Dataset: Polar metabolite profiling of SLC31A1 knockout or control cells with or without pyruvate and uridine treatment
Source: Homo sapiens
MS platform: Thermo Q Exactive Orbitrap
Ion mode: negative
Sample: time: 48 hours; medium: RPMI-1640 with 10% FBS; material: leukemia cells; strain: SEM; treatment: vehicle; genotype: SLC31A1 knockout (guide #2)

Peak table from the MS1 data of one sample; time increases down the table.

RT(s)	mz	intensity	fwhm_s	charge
478	343.052	3.1e5	7	-
478	326.073	3.1e5	6	-
478	230.067	2.6e5	9	-
478	377.034	2.4e5	4	-
478	368.073	1.6e5	4	-
478	403.556	1.5e5	7	-
478	304.039	1.5e5	3	-
478	319.079	1.4e5	7	-
478	291.009	1.4e5	4	-
479	431.050	2.2e5	9	-
479	341.074	1.1e5	4	-
479	387.057	1.1e5	4	-
479	272.089	1.1e5	4	-
479	412.039	1.0e5	4	-
479	315.057	1.0e5	7	-
481	249.025	1.6e6	42	1
481	311.062	1.4e6	10	1
481	149.045	6.3e5	18	-
481	469.029	3.8e5	4	-
481	371.047	3.3e5	7	-
481	441.034	1.5e5	6	-
481	578.950	1.4e5	10	-
481	540.986	1.3e5	6	-
481	296.015	1.3e5	4	-
482	305.016	2.8e5	10	-
482	336.059	1.4e6	10	-
482	118.051	1.4e6	19	-
482	210.983	6.0e5	27	-
482	228.009	4.6e5	6	-
482	72.993	4.2e5	10	-
482	183.007	3.7e5	15	-
482	189.041	2.2e5	6	-
482	331.029	2.0e5	9	-
482	586.993	1.8e5	7	1
482	401.057	1.8e5	7	-
482	333.083	1.6e5	4	-
482	461.075	1.3e5	10	-
482	297.023	1.2e5	4	-
484	155.000	9.2e5	7	-
484	214.996	9.0e5	10	-
484	345.028	5.2e5	13	-
484	229.977	4.0e5	6	-
484	285.025	3.9e5	15	-
484	202.973	3.8e5	9	-
484	364.058	3.8e5	6	-
484	86.001	3.5e5	9	-
484	358.040	3.2e5	13	-
484	395.064	2.9e5	12	-
484	299.022	2.7e5	9	-
484	308.981	2.4e5	6	-
484	200.020	2.3e5	6	-
484	351.094	2.0e5	12	1
484	258.985	1.9e5	4	-
484	244.023	1.8e5	4	-
484	459.057	1.4e5	3	-
484	273.061	1.3e5	4	-
484	229.987	1.3e5	6	-
485	365.054	1.4e6	12	-
485	362.041	8.8e5	10	-
485	323.043	4.5e5	21	-
485	390.037	3.8e5	9	-
485	379.069	2.5e5	21	-
485	379.033	1.7e5	10	-
485	344.030	8.5e4	7	-
485	497.025	8.4e4	10	-
485	226.013	8.4e5	18	-
485	317.033	8.2e5	9	-
485	353.054	4.5e5	24	-
485	375.998	2.4e5	6	1
485	283.045	2.3e5	10	-
485	323.080	2.3e5	9	-
485	374.081	2.2e5	12	1
485	322.048	2.1e5	15	-
485	226.018	2.0e5	13	-
485	348.057	1.9e5	32	-
485	316.037	1.7e5	15	-
485	228.000	1.7e5	4	-
485	426.937	1.7e5	7	-
485	349.059	1.7e5	9	-
485	301.056	1.3e5	4	-
485	549.109	1.3e5	4	-
485	258.062	1.2e5	4	-
487	116.007	9.1e5	13	-
487	145.026	7.6e5	7	-
487	140.983	5.0e5	15	-
487	135.073	3.5e5	6	-
487	222.992	2.0e5	8	-
487	73.029	1.9e5	6	-
487	247.995	1.4e5	4	-
487	419.064	1.2e5	4	-
487	352.016	1.2e5	4	-
487	378.999	1.1e5	7	-
487	225.041	9.9e4	6	-
487	364.096	9.8e4	4	-
488	145.062	1.5e6	9	-
488	155.000	9.0e5	6	-
488	373.078	8.6e5	15	-
488	235.046	7.1e5	11	-
488	334.059	4.7e5	10	-
488	290.041	3.2e5	7	-
488	144.002	2.9e5	7	-
488	196.055	2.5e5	7	-
488	403.062	2.4e5	12	-
488	362.053	2.2e5	15	-
488	267.072	2.1e5	4	-
488	366.056	1.8e5	10	-
488	389.053	1.6e5	4	-
488	350.976	1.5e5	4	-
488	333.063	1.5e5	10	-
488	241.036	1.2e5	4	-
488	298.026	1.1e5	4	-
488	241.047	9.6e4	3	-
488	382.983	9.4e4	6	-
488	277.145	8.7e4	12	-
490	135.025	1.1e6	13	-
490	145.032	6.2e5	7	-
490	288.041	5.3e5	14	-
490	253.057	3.1e5	18	-
490	305.033	2.0e5	6	-
490	506.981	1.7e5	16	1
490	350.055	1.5e5	6	-
490	357.032	1.3e5	4	-
490	321.028	1.3e5	4	-
490	309.083	1.2e5	10	-
490	321.065	1.2e5	4	-
490	495.079	1.2e5	13	-
490	350.042	1.2e5	18	-
490	546.959	1.1e5	6	-
490	515.089	1.0e5	28	-
490	352.071	9.1e4	4	-
490	564.953	8.3e4	19	-
490	346.031	8.2e4	4	-
491	127.999	3.0e5	12	-
491	292.068	2.1e5	21	-
491	326.073	1.6e5	3	-
491	212.002	1.5e5	6	-
491	290.069	1.1e5	9	-
491	301.068	1.0e5	4	-
491	346.059	9.5e4	4	-
491	378.037	9.1e4	4	-
491	317.016	8.1e4	6	-
491	297.048	7.6e4	3	-
493	305.052	1.1e6	15	-
493	100.040	4.6e5	48	-
493	144.996	4.0e5	9	-
493	163.032	2.7e5	9	-
493	187.025	2.3e5	19	-
493	153.031	2.0e5	16	-
493	325.042	1.7e5	4	-
493	664.121	1.7e5	12	-
493	163.080	1.7e5	6	-
493	275.014	1.5e5	6	-
493	228.000	1.3e5	6	-
493	477.069	1.2e5	12	-
493	665.124	1.2e5	4	1
493	489.089	1.1e5	12	-
493	393.048	1.1e5	4	-
493	362.993	1.0e5	6	-
493	344.045	8.8e4	6	-
493	229.959	8.4e4	4	-
494	257.982	1.6e6	3	1
494	336.046	1.1e6	9	-
494	341.019	4.5e5	3	1
494	369.014	2.7e5	4	-
494	260.993	1.7e5	4	-
494	263.089	1.6e5	4	-
494	586.993	1.5e5	4	-
494	229.987	1.5e5	3	-
494	276.988	1.5e5	4	-
494	467.084	1.4e5	16	-
494	540.988	8.9e4	6	-
494	152.989	6.0e5	37	-
494	351.038	4.0e5	3	-
494	232.055	3.8e5	12	-
494	206.031	3.5e5	43	-
494	320.063	3.1e5	36	-
494	174.013	2.6e5	22	-
494	86.025	2.2e5	19	-
494	86.001	2.1e5	6	-
494	563.950	2.0e5	16	-
494	162.041	1.9e5	16	-
494	159.030	1.5e5	27	-
494	276.073	1.4e5	4	-
494	361.041	1.2e5	13	-
494	487.095	1.1e5	12	-
494	407.063	1.1e5	11	-
494	377.035	9.7e4	12	-
494	356.056	9.5e4	7	-
494	318.036	8.6e4	7	-
494	277.038	8.5e4	7	-
496	363.094	2.4e5	14	1
496	124.988	1.2e5	11	-
496	162.970	1.2e5	15	-
496	271.046	9.5e4	4	-
496	280.983	8.4e4	7	-
496	409.043	8.2e4	7	-
496	453.089	7.7e4	3	-
497	151.004	1.5e6	16	-
497	155.000	1.0e6	37	-
497	144.968	9.4e5	15	-
497	145.062	5.6e5	6	-
497	381.049	2.9e5	11	-
497	114.020	2.0e5	15	-
497	274.056	1.5e5	6	-
497	318.066	1.5e5	5	-
497	125.007	1.3e5	9	-
497	216.051	1.0e5	6	-
497	330.062	1.0e5	12	-
497	236.998	8.3e4	5	-
497	227.202	8.0e4	5	-
499	123.009	2.9e5	18	-
499	239.004	1.5e5	6	-
499	96.009	1.4e5	12	-
499	311.052	1.2e5	11	-
499	281.471	8.9e4	8	-
499	273.061	8.8e4	9	-
499	421.080	7.9e4	21	-
500	264.073	3.2e5	16	-
500	179.020	2.6e5	22	-
500	189.041	2.0e5	28	-
500	143.035	1.9e5	25	-
500	165.066	1.7e5	19	-
500	319.031	1.5e5	17	-
500	405.086	1.4e5	7	-
500	375.076	1.0e5	11	-
500	367.090	9.4e4	15	-
500	431.077	8.8e4	24	-
500	309.082	8.1e4	8	-
500	429.090	8.0e4	5	-
500	393.048	7.9e4	5	-
502	351.075	2.0e5	21	-
502	201.052	4.3e5	14	-
502	91.022	2.9e5	34	-
502	166.999	2.7e5	15	-
502	148.994	2.6e5	33	-
502	116.035	2.4e5	24	-
502	136.040	2.2e5	28	-
502	144.995	2.2e5	6	-
502	372.023	2.1e5	12	-
502	158.994	1.7e5	11	-
502	145.035	1.4e5	6	-
502	121.041	1.3e5	11	-
502	349.040	1.3e5	16	-
502	238.065	1.0e5	9	-
502	353.090	1.0e5	7	-
502	390.076	9.9e4	5	-
502	242.177	9.9e4	9	-
502	303.050	8.6e4	5	-
502	276.044	7.6e4	9	-
503	125.024	4.5e5	31	-
503	234.062	2.7e5	31	-
503	166.015	2.0e5	18	-
503	202.036	1.6e5	9	-
503	164.989	1.5e5	12	-
503	319.079	1.4e5	12	-
503	393.068	1.2e5	5	-
503	199.025	8.8e4	6	-
503	293.176	7.6e4	25	-
505	237.062	8.4e5	30	-
505	112.988	5.7e5	10	-
505	231.062	4.0e5	13	1
505	110.025	2.4e5	25	-
505	155.035	2.3e5	25	-
505	215.056	1.8e5	25	-
505	593.101	1.8e5	12	-
505	84.009	1.4e5	25	-
505	173.046	1.3e5	7	-
505	303.466	1.2e5	7	-
505	343.034	1.2e5	10	-
505	320.966	1.0e5	4	-
505	353.018	8.6e4	4	-
505	344.980	8.0e4	4	-
505	363.074	7.9e4	3	-
505	347.044	7.6e4	4	-
506	280.029	1.2e5	12	-
506	336.063	1.6e6	15	-
506	168.013	1.4e6	15	-
506	371.020	1.1e6	17	-
506	379.089	5.9e5	27	-
506	369.085	5.8e5	13	1
506	336.047	4.5e5	3	-
506	308.098	4.3e5	12	-
506	255.992	4.0e5	10	-
506	123.061	3.4e5	13	-
506	141.019	2.7e5	34	-
506	229.036	2.3e5	6	-
506	196.055	2.2e5	22	-
506	201.982	2.0e5	25	-
506	207.051	1.8e5	27	-
506	293.069	1.8e5	4	-
506	402.014	1.7e5	10	1
506	221.067	1.6e5	9	-
506	290.100	1.4e5	7	-
506	198.986	1.4e5	13	-
506	395.047	1.3e5	12	-
506	368.090	1.2e5	12	-
506	380.065	1.2e5	4	-
506	362.994	1.1e5	4	-
506	229.997	1.1e5	4	-
506	497.096	1.1e5	12	-
506	229.987	9.6e4	10	-
506	562.955	9.2e4	4	-
508	164.985	4.0e5	9	-
508	165.020	3.0e5	18	-
508	212.002	2.6e5	22	-
508	329.073	2.2e5	10	-
508	233.067	2.1e5	10	-
508	166.054	1.7e5	24	-
508	120.999	1.6e5	28	-
508	345.067	1.4e5	12	-
508	313.067	9.8e4	9	-
508	127.040	9.6e4	9	-
508	317.051	9.4e4	18	-
508	454.056	8.2e4	7	-
509	203.020	1.2e6	13	1
509	145.022	4.7e5	9	-
509	102.020	3.6e5	39	-
509	463.109	2.0e5	13	-
509	135.072	1.7e5	12	-
509	222.999	1.4e5	6	-
509	161.036	1.2e5	18	-
509	322.981	1.1e5	16	-
509	369.046	1.1e5	4	-
509	371.046	7.9e4	4	-
509	434.096	7.9e4	6	-
511	339.117	8.7e4	13	-
511	154.062	6.1e5	13	-
511	112.988	6.1e5	4	-
511	121.029	4.9e5	37	-
511	145.061	4.9e5	13	-
511	331.088	4.7e5	10	-
511	353.071	4.0e5	13	1
511	355.034	1.5e5	10	-
511	149.046	1.3e5	10	-
511	88.012	1.0e5	13	-
511	451.022	1.0e5	9	-
511	358.072	9.4e4	6	-
511	361.041	8.8e4	4	-
511	252.034	8.4e4	4	-
511	241.036	8.3e4	9	-
511	133.041	8.3e4	10	-
511	251.078	8.2e4	4	-
512	163.074	7.3e5	15	-
512	88.988	4.5e5	48	-
512	366.057	2.9e5	16	-
512	193.036	2.8e5	19	-
512	373.045	2.6e5	10	1
512	248.973	2.5e5	19	-
512	269.014	2.2e5	10	-
512	221.030	2.2e5	10	-
512	375.057	1.7e5	8	1
512	145.003	1.7e5	9	-
512	383.986	1.6e5	10	-
512	371.063	1.2e5	4	-
512	237.125	1.1e5	9	-
512	381.049	1.0e5	13	-
512	607.940	9.3e4	16	-
512	451.093	9.2e4	10	-
512	316.068	9.0e4	4	-
512	378.067	8.6e4	13	-
512	397.060	8.3e4	4	-
512	420.068	8.3e4	9	-
512	238.979	8.0e4	9	-
514	291.072	8.3e5	24	-
514	145.009	6.7e5	9	-
514	357.068	4.7e5	15	-
514	333.046	3.2e5	19	-
514	166.014	2.2e5	7	-
514	408.060	1.9e5	22	-
514	127.040	1.6e5	7	-
514	121.041	1.2e5	12	-
514	271.057	1.2e5	9	-
514	438.094	1.1e5	10	-
514	292.087	1.1e5	12	-
514	435.094	9.9e4	6	-
514	370.007	8.6e4	13	-
514	519.102	8.3e4	10	-
514	609.115	8.1e4	10	-
515	439.149	5.5e5	10	1
515	213.982	4.4e5	40	-
515	419.064	3.8e5	12	-
515	439.091	3.7e5	10	1
515	153.019	1.8e5	30	-
515	145.051	1.7e5	13	-
515	162.041	1.6e5	7	-
515	111.020	1.2e5	9	-
515	164.989	1.2e5	7	-
515	269.030	8.4e4	4	-
515	397.080	7.7e4	9	-
517	364.057	5.9e5	12	-
517	171.007	5.3e5	10	-
517	664.120	4.8e5	10	1
517	383.047	4.6e5	9	1
517	383.065	3.6e5	18	1
517	223.046	3.4e5	12	-
517	381.085	2.6e5	9	-
517	193.024	2.3e5	7	-
517	242.080	1.7e5	9	-
517	118.030	1.6e5	7	-
517	188.020	1.4e5	6	-
